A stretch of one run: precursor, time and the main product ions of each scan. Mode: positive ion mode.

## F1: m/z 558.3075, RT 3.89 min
116.0686  410;
120.0766  363;
130.1059  260;
215.1334  370;
217.0982  293;
220.1239  304;
227.1111  370;
229.1564  985;
236.1424  927;
237.1320  267;
245.1107  531;
245.1437  286;
263.1427  564;
264.1341  1000;
285.1153  264;
315.1857  267;
326.1500  300;
326.2020  308;
329.1489  264;
360.1955  956;
361.1912  425;
388.1704  480

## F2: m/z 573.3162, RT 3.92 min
110.0742  109;
197.1666  78;
209.0927  106;
217.1353  84;
219.0782  274;
225.1577  88;
227.1026  256;
229.0720  77;
229.1036  83;
229.1543  1000;
230.1098  83;
230.1564  150;
245.1768  80;
247.0762  225;
298.1830  83;
342.1731  177;
343.1630  90;
344.1371  97;
344.1768  446;
348.1979  102;
453.2139  110;
455.2619  119

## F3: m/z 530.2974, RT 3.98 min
106.0490  143;
128.0746  125;
155.0863  327;
191.0787  122;
213.1234  188;
215.1337  437;
227.1093  177;
229.1533  1000;
230.1687  174;
231.1579  120;
237.1635  148;
242.1153  141;
244.1236  144;
255.1066  151;
283.1079  297;
301.1665  115;
326.2079  238;
341.1831  188;
379.6909  139;
386.2166  127;
516.3158  130;
530.2985  530

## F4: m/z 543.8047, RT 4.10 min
116.0702  1000;
169.1364  48;
215.1387  43;
217.1022  60;
217.1433  43;
229.1548  198;
230.1482  88;
233.1394  236;
244.1140  43;
245.1061  55;
261.1401  65;
316.1447  42;
337.1654  61;
359.1947  44;
365.1601  78;
392.1664  47;
473.2688  78;
487.2451  40

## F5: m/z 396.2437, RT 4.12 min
106.0524  136;
116.0711  131;
127.1167  154;
156.0994  133;
166.0721  133;
185.1045  156;
192.0637  123;
193.1007  159;
198.1306  118;
212.1180  500;
213.1073  128;
223.1404  161;
229.1551  1000;
230.1554  297;
240.0752  177;
257.0612  133;
284.1378  215;
325.2057  197;
338.1668  115;
348.1821  118;
349.1469  187;
354.2129  164

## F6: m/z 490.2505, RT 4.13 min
116.0715  300;
184.1434  207;
215.1073  237;
223.1351  168;
226.1606  256;
229.1495  1000;
230.1558  237;
236.1518  196;
244.1116  187;
247.1144  220;
263.1356  229;
279.0999  212;
279.1655  182;
309.1425  212;
310.2076  292;
344.1892  185;
376.1739  196;
376.2205  242;
383.2069  201;
393.2063  174;
435.1646  190;
471.2673  295

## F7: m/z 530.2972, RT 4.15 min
116.0726  85;
128.0851  91;
155.0766  86;
156.0890  86;
169.1357  83;
182.0804  91;
229.1552  1000;
230.1183  161;
239.1208  87;
267.1432  82;
274.1501  97;
290.1165  99;
293.1821  161;
308.1758  106;
309.1888  109;
314.1902  95;
337.1966  88;
340.0880  83;
406.1550  97;
487.3168  101;
511.2492  122;
530.2980  328

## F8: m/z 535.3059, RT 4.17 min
85.0359  165;
116.0687  1000;
117.0793  148;
147.0734  153;
180.0997  267;
215.1398  158;
229.1247  260;
229.1522  617;
230.1615  148;
235.1182  172;
242.0437  172;
244.1227  153;
265.1904  209;
273.1220  153;
279.1044  160;
293.1838  248;
294.1920  162;
296.1869  204;
310.2209  181;
406.1590  151;
422.2208  216;
532.2450  165

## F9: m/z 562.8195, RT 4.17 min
118.0883  233;
168.1075  222;
171.1464  396;
199.1415  492;
213.1278  176;
227.1032  297;
229.1170  199;
229.1560  1000;
244.1318  254;
245.1058  318;
245.1335  188;
261.1100  197;
285.0889  176;
314.1886  169;
326.1846  320;
335.1360  263;
342.1874  286;
344.1841  684;
345.1822  279;
358.2038  188;
455.2487  343;
561.3129  194

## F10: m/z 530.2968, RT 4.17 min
119.0913  129;
120.0802  207;
167.1160  158;
173.0794  149;
183.1558  138;
227.1203  133;
229.1525  1000;
230.1582  464;
233.1058  167;
244.1277  149;
255.1115  198;
257.1488  160;
272.1429  140;
279.0940  160;
284.1408  236;
341.2466  167;
382.1829  176;
388.1589  131;
398.2730  149;
399.1691  142;
510.2964  180;
530.2943  626

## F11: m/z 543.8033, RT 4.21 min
116.0704  1000;
117.0696  66;
217.1304  57;
229.1500  289;
230.1096  80;
230.1563  75;
233.1377  167;
246.1165  46;
255.1118  82;
261.1369  79;
263.1367  48;
283.1080  62;
296.1128  47;
337.1611  89;
364.1636  52;
365.1585  57;
376.2195  59;
386.1862  60;
420.1457  73;
471.2635  60;
505.2471  54;
534.2437  59

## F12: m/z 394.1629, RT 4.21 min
132.0166  116;
154.1101  126;
156.0762  150;
168.0797  242;
169.0562  114;
169.0726  133;
169.0902  118;
180.0853  122;
233.1155  118;
234.1040  141;
246.1377  206;
292.1294  189;
304.1342  601;
305.1357  146;
316.1078  189;
316.1366  417;
317.1357  349;
334.1509  430;
335.1494  135;
358.1411  143;
376.1420  186;
394.1621  1000

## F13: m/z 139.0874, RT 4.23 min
109.0717  104;
120.0425  33;
121.0738  222;
139.0885  1000

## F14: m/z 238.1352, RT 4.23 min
130.0695  151;
221.0771  129;
223.1104  159;
238.1313  1000

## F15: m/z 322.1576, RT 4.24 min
168.0850  868;
182.1217  1000;
207.1010  736;
214.0739  830;
218.1383  755;
274.0938  755;
274.1211  944;
276.1047  547;
276.1509  472;
303.0804  963

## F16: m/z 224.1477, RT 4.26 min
83.0525  229;
91.0463  226;
97.0487  229;
111.0534  165;
115.0580  90;
116.0538  172;
121.0685  165;
133.0286  194;
134.0752  165;
150.1044  280;
201.0971  244;
201.1329  1000;
202.1301  272;
202.1864  68;
213.9812  186;
219.1474  179;
220.1094  136;
224.1461  591

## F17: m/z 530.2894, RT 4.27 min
166.1035  316;
186.1151  245;
198.1039  253;
201.1093  256;
229.1618  1000;
244.1140  204;
244.1407  208;
269.1315  368;
271.1487  480;
272.1444  249;
284.1556  208;
302.1527  360;
353.2437  201;
365.2213  223;
369.2377  279;
376.2194  260;
396.1871  327;
411.2307  234;
414.1452  238;
473.2472  245;
527.2927  357;
528.2646  387

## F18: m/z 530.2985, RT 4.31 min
116.0734  252;
133.0620  153;
199.1862  167;
207.1185  138;
211.0904  136;
217.0957  148;
226.0702  136;
227.1498  204;
229.1516  1000;
239.1415  184;
245.1298  315;
284.1436  216;
289.1038  199;
291.1284  138;
302.1370  163;
366.1724  172;
366.2238  262;
374.1349  146;
374.2180  141;
376.2277  146;
481.1360  165;
530.2981  966

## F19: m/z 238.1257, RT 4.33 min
165.1157  941;
181.0917  1000

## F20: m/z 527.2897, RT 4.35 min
81.0386  57;
107.0530  72;
116.0749  96;
159.0960  64;
200.0703  787;
201.0726  266;
229.1133  83;
229.1525  566;
230.0815  66;
230.1568  178;
235.1030  59;
243.8193  57;
253.1652  67;
271.1450  219;
298.0910  68;
299.1379  1000;
300.1382  256;
301.1453  64;
370.1848  68;
375.2429  70;
394.1625  70;
508.3072  61

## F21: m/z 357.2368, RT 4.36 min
91.0570  227;
102.0571  197;
130.0536  316;
133.0572  235;
167.0561  269;
183.1749  231;
184.1502  282;
193.1629  248;
194.0454  282;
230.1484  197;
243.1272  197;
246.2660  291;
247.1235  355;
252.1141  1000;
292.1011  227;
293.1147  205;
297.0563  222;
308.1366  722;
310.1203  633;
338.1134  675;
339.0606  312;
357.2381  979

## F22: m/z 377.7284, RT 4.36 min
99.0614  192;
118.0538  251;
144.0407  221;
147.0750  247;
161.0726  247;
166.1500  255;
174.1275  1000;
177.0957  187;
188.1465  587;
214.0706  208;
225.0471  289;
227.0974  336;
228.1199  251;
244.1322  1000;
285.1380  281;
288.2088  234;
291.0464  251;
304.1165  226;
312.2169  221;
315.2080  753;
334.1834  468;
376.1758  217

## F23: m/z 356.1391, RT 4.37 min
111.1199  276;
129.0610  403;
130.0470  358;
135.0895  338;
161.0880  284;
165.1332  259;
183.1244  247;
183.1688  724;
197.1086  226;
211.1693  1000;
252.1132  724;
253.1008  255;
268.1290  247;
292.1119  453;
308.1381  749;
309.1410  354;
311.1659  230;
311.1881  313;
313.2324  259;
332.0911  259;
338.1111  272;
354.1000  268

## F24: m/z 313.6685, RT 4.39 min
86.1018  147;
116.0726  825;
117.0578  336;
121.0862  181;
122.0394  184;
148.0733  181;
183.1196  277;
183.1507  158;
190.1187  144;
194.0822  195;
205.0616  164;
206.0517  167;
217.8634  186;
231.1275  506;
232.1278  150;
235.2049  164;
273.1385  1000;
274.1397  251;
275.1647  150;
301.1285  554;
303.1345  203;
312.1183  167

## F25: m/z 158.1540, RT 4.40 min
96.6016  79;
158.1534  1000

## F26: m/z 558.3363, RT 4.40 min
116.0706  338;
133.0618  185;
184.1090  222;
229.1509  393;
230.1035  183;
230.1210  196;
238.1808  326;
244.1272  299;
245.1172  157;
261.1641  155;
263.1334  295;
307.2033  446;
325.2092  413;
335.0230  177;
343.2176  177;
343.2487  155;
360.1891  1000;
368.2537  175;
414.2498  527;
485.2948  751;
486.2991  358;
558.3423  324

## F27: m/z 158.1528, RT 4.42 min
151.9742  228;
158.1519  1000

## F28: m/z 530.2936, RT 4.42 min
112.0894  119;
116.0707  113;
162.0973  140;
182.1455  113;
186.1033  115;
199.0851  172;
213.0605  132;
215.1364  215;
217.1340  206;
219.1316  113;
220.1203  119;
223.1558  121;
229.1567  1000;
230.1568  266;
239.1430  168;
264.1215  121;
271.0978  113;
284.1243  192;
302.0986  125;
347.1693  128;
371.2062  160;
382.7068  134

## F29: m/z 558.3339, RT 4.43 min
97.0299  154;
129.1000  182;
168.1483  154;
216.1354  172;
229.1605  208;
230.1101  238;
245.1079  345;
263.1451  364;
307.2076  224;
325.2160  228;
326.1129  156;
342.1889  208;
360.1939  1000;
361.1903  340;
397.1737  177;
414.2602  235;
415.2693  203;
485.3021  469;
487.3081  168;
512.2820  158;
540.3395  161;
558.3377  231

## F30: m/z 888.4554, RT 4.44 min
159.0904  48;
184.1067  49;
208.1093  51;
229.1515  530;
230.1259  51;
230.1553  58;
244.1261  52;
245.1087  90;
286.1710  50;
287.1933  57;
327.1637  49;
342.1844  51;
344.1877  47;
359.1569  170;
383.0832  69;
383.2296  1000;
384.2335  263;
473.2757  51;
479.2220  57;
506.2251  48;
627.3517  74;
647.3600  49

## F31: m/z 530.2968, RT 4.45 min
119.0267  98;
120.0654  94;
120.0872  97;
155.0730  105;
171.0927  89;
224.0893  120;
227.1079  103;
228.1085  105;
228.1268  113;
229.1561  1000;
233.1468  97;
244.1239  162;
252.1418  92;
255.1092  90;
267.0669  87;
333.1359  122;
360.6932  155;
374.1710  87;
454.2878  86;
489.2700  100;
528.0709  95;
530.2976  453

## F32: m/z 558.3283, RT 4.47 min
172.1428  196;
215.1159  236;
223.0352  223;
229.1596  257;
244.1298  287;
246.1910  193;
253.0543  199;
263.1369  497;
264.1178  270;
295.1541  193;
297.1642  281;
303.1626  341;
325.2084  274;
360.1400  216;
360.1957  1000;
361.1985  483;
365.1025  240;
412.1914  247;
414.2575  388;
440.0363  223;
485.3047  284;
514.2733  216

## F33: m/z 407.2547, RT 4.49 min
129.0653  94;
163.1102  192;
205.1244  518;
206.1240  170;
207.1642  78;
211.1495  213;
219.1750  751;
229.1457  81;
243.0887  84;
248.0671  101;
278.1044  123;
295.1323  200;
302.1834  80;
312.1354  84;
334.1631  88;
342.1894  123;
351.1890  1000;
352.2018  226;
376.1927  91;
405.2211  89;
405.6852  93;
407.2546  968

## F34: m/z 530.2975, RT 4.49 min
110.0630  130;
112.0815  133;
116.0717  171;
196.1102  154;
209.1648  138;
229.1146  157;
229.1498  534;
245.1838  130;
246.0749  141;
246.1181  130;
249.8638  130;
250.1277  201;
275.1529  130;
283.1724  179;
287.1346  157;
302.1332  144;
354.2070  135;
358.1373  173;
359.1655  127;
387.0828  152;
446.1966  160;
530.2937  1000

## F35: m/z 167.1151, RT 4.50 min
105.0349  172;
121.0589  127;
162.0068  344;
167.1140  1000

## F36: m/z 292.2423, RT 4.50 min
108.0420  769;
165.1358  901;
221.1169  583;
221.1763  649;
235.1540  352;
246.0915  561;
273.1058  121;
273.2030  253;
275.2067  1000;
289.0393  593

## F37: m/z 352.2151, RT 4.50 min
116.0738  510;
150.0615  1000;
152.0883  551;
160.0919  500;
193.1305  490;
194.1174  735;
229.0418  673;
229.1541  633;
235.1062  490;
256.2155  490;
266.1870  612;
271.0940  582;
284.2151  459;
285.1342  653;
306.1009  510;
306.2074  990;
307.2134  816;
309.0658  592;
311.1061  459;
333.0716  459;
336.2014  592;
350.1923  694

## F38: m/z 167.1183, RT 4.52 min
84.9604  163;
98.0527  176;
120.0819  297;
144.8430  181;
167.1178  1000

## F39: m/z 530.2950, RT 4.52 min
120.0678  200;
130.0477  106;
156.1220  165;
186.1237  124;
215.1406  158;
228.0218  112;
229.1550  1000;
235.1473  149;
237.1428  154;
239.0614  110;
245.1050  128;
264.0744  112;
278.0761  112;
284.1404  124;
285.1636  149;
293.2137  133;
299.1440  119;
360.2100  156;
409.2417  119;
461.1242  110;
528.3218  112;
530.3007  362

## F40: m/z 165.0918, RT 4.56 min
148.0693  92;
165.0895  1000

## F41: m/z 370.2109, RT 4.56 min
86.0971  154;
132.0045  74;
132.1052  83;
160.0491  111;
188.0483  79;
192.0307  99;
206.0330  103;
206.0594  128;
207.0467  79;
211.1390  114;
215.1020  103;
229.1550  1000;
230.1500  76;
239.1761  86;
248.1450  79;
255.0873  93;
273.0701  88;
273.1280  585;
274.1306  218;
301.1169  387;
302.1333  137;
351.9637  103

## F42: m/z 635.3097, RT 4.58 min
116.0670  134;
183.1489  91;
229.1500  198;
233.1318  86;
234.0992  113;
261.1218  266;
279.1274  90;
301.1629  80;
319.0814  80;
336.8147  79;
343.1507  80;
344.1624  80;
357.1817  1000;
358.1661  119;
376.1954  183;
389.1842  80;
490.2352  83;
492.2670  94;
520.2368  440;
521.2527  279;
576.2145  119;
633.2937  104

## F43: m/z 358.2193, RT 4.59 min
130.0516  367;
133.0920  239;
133.1109  243;
148.0556  590;
158.0850  271;
174.0983  195;
175.1461  203;
176.1537  454;
182.9801  191;
183.1755  1000;
184.1765  255;
199.1243  315;
211.1698  988;
212.1791  231;
229.1652  179;
273.1031  183;
279.1689  183;
305.1653  299;
340.1452  267;
340.2097  215;
356.2003  251;
356.2544  219

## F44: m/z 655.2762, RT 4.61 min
203.1465  124;
229.1555  361;
244.1294  275;
245.1054  138;
309.1628  104;
329.1699  94;
344.1878  106;
373.1953  101;
433.2345  114;
440.2630  167;
523.2322  133;
524.2230  102;
537.2368  146;
538.2612  164;
596.2211  153;
596.2606  223;
597.2449  156;
599.7897  127;
615.9247  137;
652.2286  115;
652.3869  128;
655.2834  1000

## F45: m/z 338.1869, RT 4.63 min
111.0750  140;
115.0786  199;
140.9090  151;
144.0277  179;
165.1335  123;
172.0334  160;
185.1660  129;
190.0895  196;
191.0689  146;
195.1043  137;
199.1485  140;
201.1505  182;
218.0894  137;
227.1167  280;
230.0737  146;
244.1289  137;
246.1252  157;
247.1292  325;
309.1506  143;
311.1965  177;
319.1533  143;
338.1826  1000

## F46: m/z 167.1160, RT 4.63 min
84.9585  168;
120.0760  171;
123.0891  162;
124.0909  151;
162.0055  211;
167.1155  1000

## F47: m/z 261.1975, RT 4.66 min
91.0540  19;
122.0909  78;
140.0287  40;
162.1637  59;
192.1527  62;
221.0132  64;
227.1487  15;
233.1237  64;
245.2380  38;
253.1205  42;
261.1971  1000

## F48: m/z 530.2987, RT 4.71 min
120.0561  115;
148.0761  124;
159.0318  176;
170.9949  117;
171.0571  134;
201.1211  136;
217.1327  148;
229.1562  1000;
230.1585  110;
230.2505  134;
235.1435  307;
236.1486  190;
244.1306  131;
245.1142  372;
246.1261  138;
302.1527  173;
356.1363  145;
392.2019  126;
407.1732  117;
408.2998  134;
414.1589  122;
429.1833  131

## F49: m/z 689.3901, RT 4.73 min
141.0680  53;
160.0393  76;
229.1526  172;
230.1132  76;
248.1031  76;
251.1537  67;
335.2296  92;
336.1898  64;
344.1745  64;
353.2174  61;
382.1815  65;
403.2292  61;
406.2750  133;
424.2024  86;
424.2752  138;
442.2913  293;
454.8276  52;
513.3405  128;
530.3339  64;
554.3301  52;
625.2920  70;
689.3879  1000

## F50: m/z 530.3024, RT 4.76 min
155.0785  390;
169.1265  272;
200.1207  272;
226.1164  369;
227.0738  262;
229.1574  1000;
237.0189  339;
244.0901  292;
245.0935  292;
261.2063  298;
265.0058  287;
283.1019  251;
287.0632  292;
319.1009  323;
321.1329  313;
329.0527  272;
369.1937  251;
373.1569  246;
400.1341  308;
422.2663  282;
483.2862  282;
518.2524  277

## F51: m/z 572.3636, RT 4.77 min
129.1030  111;
145.1006  250;
159.0742  150;
182.0844  122;
216.1401  139;
252.1958  161;
261.1249  128;
270.2090  150;
294.0844  115;
303.1790  179;
321.2207  250;
339.2253  155;
340.2025  144;
340.2437  153;
410.2620  248;
411.2581  142;
428.2846  499;
430.2904  135;
455.2111  122;
499.3147  1000;
500.3001  235;
572.3684  488

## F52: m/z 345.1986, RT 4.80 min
109.1010  313;
110.0554  293;
116.0903  252;
116.1144  338;
129.1016  242;
139.0856  202;
160.0467  1000;
163.0727  283;
169.1121  369;
177.0697  444;
198.0874  258;
204.1068  247;
229.1262  192;
229.1569  525;
230.1689  222;
234.1504  561;
249.0600  222;
251.0775  212;
251.1524  197;
252.1566  354;
284.2142  894;
332.2672  263

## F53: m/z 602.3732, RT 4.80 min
116.0758  194;
157.0584  213;
179.1867  190;
228.0990  323;
232.1154  268;
256.2300  271;
274.1541  300;
284.2334  478;
319.1524  245;
336.2259  339;
353.2069  461;
353.2434  210;
378.2736  203;
381.2329  319;
441.1245  245;
442.2911  210;
458.2944  226;
511.3123  423;
512.3101  426;
529.3198  1000;
584.3761  661;
602.3702  684

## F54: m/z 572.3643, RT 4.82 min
145.1005  441;
199.1477  312;
216.1369  330;
230.1070  323;
242.2094  233;
245.1220  233;
252.1896  253;
256.0925  247;
263.1316  247;
303.1705  309;
321.2127  417;
339.2394  337;
346.8847  285;
359.1119  253;
409.1539  240;
410.2045  260;
410.2530  576;
428.2386  288;
428.2795  500;
443.3006  326;
499.3084  1000;
572.3631  556

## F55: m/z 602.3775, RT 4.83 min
129.0997  341;
131.0839  258;
228.0960  288;
232.1248  279;
270.1045  190;
284.2241  1000;
319.1557  329;
335.2357  540;
353.2433  457;
394.2811  261;
404.2519  193;
422.2635  321;
424.2838  255;
431.2987  196;
440.2842  356;
441.2731  243;
458.2865  380;
511.3107  665;
529.3188  576;
530.3090  314;
586.3788  329;
602.3712  783

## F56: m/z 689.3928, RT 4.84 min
120.0709  46;
160.0386  133;
177.0685  144;
187.1046  55;
229.1539  110;
230.1034  79;
248.1084  244;
323.1412  44;
331.1608  42;
335.2333  117;
353.2422  161;
354.2502  60;
371.2483  50;
406.1745  50;
424.2701  75;
440.2620  46;
442.2879  78;
513.3231  96;
605.2419  44;
671.3691  47;
687.3752  54;
689.3939  1000

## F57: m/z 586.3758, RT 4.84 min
115.0843  68;
145.0993  80;
159.0795  172;
185.0929  61;
216.1286  97;
230.1044  64;
266.2080  103;
284.2262  104;
303.1664  240;
335.2332  486;
336.2260  93;
353.2391  368;
354.2491  69;
396.2792  59;
414.3019  69;
424.2858  217;
442.2885  509;
443.2957  152;
477.3036  75;
513.3287  1000;
514.3334  344;
586.3780  357

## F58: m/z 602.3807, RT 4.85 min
145.0974  363;
159.0682  328;
215.1234  321;
217.0788  317;
228.0959  529;
230.1637  321;
284.2190  340;
319.1625  371;
335.2387  459;
422.2608  722;
423.2726  375;
440.2810  444;
442.2899  556;
458.2879  1000;
485.2361  340;
511.3214  718;
512.3128  382;
513.3085  328;
529.2932  603;
529.3209  664;
530.3283  583;
602.3765  931

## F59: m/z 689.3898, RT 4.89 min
160.0438  158;
161.0503  39;
177.0716  85;
200.0998  36;
202.0976  43;
230.1032  127;
248.1048  229;
266.2098  59;
284.2170  103;
319.1396  41;
335.2322  259;
353.2424  281;
354.2467  55;
371.2587  43;
406.1779  56;
424.2806  177;
425.2823  78;
442.2974  144;
512.3915  36;
513.3389  60;
653.3120  36;
689.3920  1000

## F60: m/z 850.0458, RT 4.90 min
205.1584  88;
238.9581  87;
245.9115  70;
245.9475  69;
256.9670  75;
309.9713  70;
319.9390  125;
357.1625  80;
360.1909  69;
407.1461  77;
416.0963  70;
523.9662  73;
543.9673  201;
564.2958  71;
583.9396  71;
626.3503  96;
675.9785  126;
730.4084  73;
756.3668  83;
808.0002  1000;
809.0111  129;
850.0494  516

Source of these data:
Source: Staphylococcus succinus
Acquired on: maXis
Preparation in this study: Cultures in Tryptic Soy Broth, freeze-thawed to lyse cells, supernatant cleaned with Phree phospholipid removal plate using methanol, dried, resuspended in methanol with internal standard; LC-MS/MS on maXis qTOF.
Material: bacterial culture supernatant extract
Medium: Tryptic Soy Broth
Extract: methanol
Setting: healthy human skin isolate
Study: Staphylococcus healthy skin isolates
